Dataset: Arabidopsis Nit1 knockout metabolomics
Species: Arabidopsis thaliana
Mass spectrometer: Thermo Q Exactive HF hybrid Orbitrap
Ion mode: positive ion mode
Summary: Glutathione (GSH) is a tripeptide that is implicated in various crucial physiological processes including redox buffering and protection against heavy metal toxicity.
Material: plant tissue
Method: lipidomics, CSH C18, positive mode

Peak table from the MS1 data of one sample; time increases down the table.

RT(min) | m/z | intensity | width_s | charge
1.63 | 352.246 | 7.2e5 | 3 | 1
1.63 | 188.128 | 6.4e5 | 3 | 1
1.63 | 671.273 | 6.7e5 | 4 | 1
1.66 | 256.300 | 2.3e6 | 3 | 1
1.66 | 422.311 | 1.6e6 | 7 | -
1.66 | 314.269 | 1.1e6 | 2 | 1
1.66 | 450.343 | 7.4e5 | 7 | 1
1.67 | 393.279 | 2.9e6 | 3 | 1
1.67 | 375.268 | 1.5e6 | 3 | 1
1.67 | 532.400 | 7.1e5 | 3 | 1
1.67 | 560.432 | 4.6e5 | 3 | 1
1.68 | 375.251 | 4.1e6 | 3 | 1
1.68 | 270.316 | 3.5e6 | 3 | 1
1.68 | 402.358 | 1.2e6 | 3 | 1
1.68 | 370.295 | 1.0e6 | 3 | 1
1.68 | 353.269 | 5.5e5 | 3 | 1
1.70 | 149.023 | 4.1e6 | 6 | -
1.70 | 427.267 | 2.8e6 | 7 | 1
1.70 | 660.424 | 1.6e6 | 3 | 1
1.70 | 692.451 | 1.5e6 | 3 | 1
1.70 | 619.435 | 6.2e5 | 3 | 1
1.71 | 328.321 | 1.8e6 | 3 | 1
1.71 | 590.297 | 6.4e5 | 3 | 1
1.71 | 127.586 | 5.7e5 | 3 | -
1.71 | 600.326 | 4.4e5 | 3 | 1
1.72 | 326.342 | 1.5e6 | 3 | 1
1.74 | 530.349 | 7.5e5 | 3 | 1
1.74 | 485.290 | 5.3e5 | 3 | 1
1.74 | 174.128 | 4.1e6 | 2 | 1
1.74 | 325.235 | 6.2e5 | 3 | 1
1.74 | 502.317 | 4.6e5 | 3 | 1
1.75 | 372.348 | 2.4e6 | 3 | 1
1.77 | 718.466 | 7.8e5 | 4 | 1
1.78 | 286.311 | 4.1e6 | 4 | 1
1.79 | 786.492 | 7.2e5 | 3 | 1
1.79 | 674.440 | 5.9e5 | 6 | -
1.80 | 214.074 | 4.6e5 | 47 | -
1.81 | 422.312 | 1.6e6 | 3 | 1
1.82 | 427.267 | 2.3e6 | 3 | -
1.82 | 269.136 | 4.8e5 | 3 | -
1.83 | 331.191 | 4.4e6 | 3 | 1
1.83 | 376.249 | 1.9e6 | 3 | 1
1.83 | 353.173 | 1.6e6 | 3 | 1
1.84 | 251.047 | 2.6e6 | 3 | 1
1.84 | 408.230 | 9.7e5 | 3 | 1
1.84 | 363.172 | 7.4e5 | 3 | 1
1.84 | 676.419 | 5.0e5 | 3 | 1
1.86 | 141.001 | 2.9e6 | 17 | 1
1.87 | 812.508 | 6.8e5 | 3 | 1
1.88 | 380.337 | 6.4e5 | 2 | 1
1.88 | 424.364 | 5.6e5 | 3 | -
1.89 | 523.246 | 1.8e6 | 3 | 1
1.89 | 337.201 | 1.3e6 | 3 | 1
1.89 | 529.328 | 1.2e6 | 3 | -
1.89 | 572.395 | 1.1e6 | 3 | 1
1.89 | 275.258 | 9.9e5 | 3 | 1
1.89 | 336.311 | 8.7e5 | 3 | 1
1.89 | 292.285 | 7.9e5 | 3 | 1
1.89 | 286.274 | 5.1e5 | 3 | 1
1.89 | 553.328 | 5.1e5 | 3 | 1
1.89 | 189.112 | 5.0e5 | 3 | -
1.89 | 125.577 | 4.8e5 | 3 | -
1.89 | 666.435 | 5.4e5 | 4 | 1
1.93 | 344.308 | 1.4e6 | 4 | 1
1.93 | 163.133 | 1.3e6 | 8 | -
1.94 | 770.461 | 1.0e6 | 2 | 1
1.96 | 579.366 | 2.0e6 | 3 | 1
1.96 | 574.411 | 1.6e6 | 3 | 1
1.96 | 602.444 | 1.1e6 | 3 | 1
1.96 | 479.352 | 5.5e5 | 3 | 1
1.99 | 507.272 | 2.5e6 | 3 | 1
1.99 | 485.290 | 2.2e6 | 3 | 1
1.99 | 352.321 | 4.7e5 | 3 | 1
2.00 | 285.222 | 1.6e6 | 3 | 1
2.00 | 617.421 | 1.3e6 | 13 | 1
2.00 | 786.493 | 1.1e6 | 2 | 1
2.00 | 303.232 | 8.3e5 | 3 | 1
2.00 | 306.301 | 6.2e5 | 6 | 1
2.00 | 289.274 | 5.9e5 | 5 | -
2.00 | 639.404 | 5.1e5 | 6 | 1
2.00 | 350.327 | 4.6e5 | 6 | -
2.00 | 652.456 | 4.4e5 | 2 | 1
2.02 | 163.133 | 1.3e6 | 4 | -
2.03 | 439.358 | 7.4e5 | 3 | 1
2.03 | 377.266 | 5.0e5 | 2 | 1
2.04 | 259.206 | 3.0e6 | 2 | 1
2.04 | 756.445 | 5.1e5 | 2 | 1
2.07 | 704.487 | 3.0e6 | 5 | 1
2.07 | 530.348 | 1.2e6 | 3 | 1
2.07 | 507.272 | 1.1e6 | 4 | -
2.07 | 485.290 | 8.1e5 | 4 | 1
2.07 | 502.317 | 7.3e5 | 3 | 1
2.10 | 403.353 | 4.4e5 | 2 | 1
2.10 | 623.408 | 3.7e6 | 5 | 1
2.10 | 537.356 | 2.2e6 | 2 | 1
2.10 | 479.352 | 2.1e6 | 2 | 1
2.10 | 560.432 | 5.2e5 | 2 | 1
2.11 | 255.232 | 2.3e6 | 3 | 1
2.11 | 300.290 | 1.1e6 | 3 | 1
2.11 | 524.372 | 7.6e5 | 3 | 1
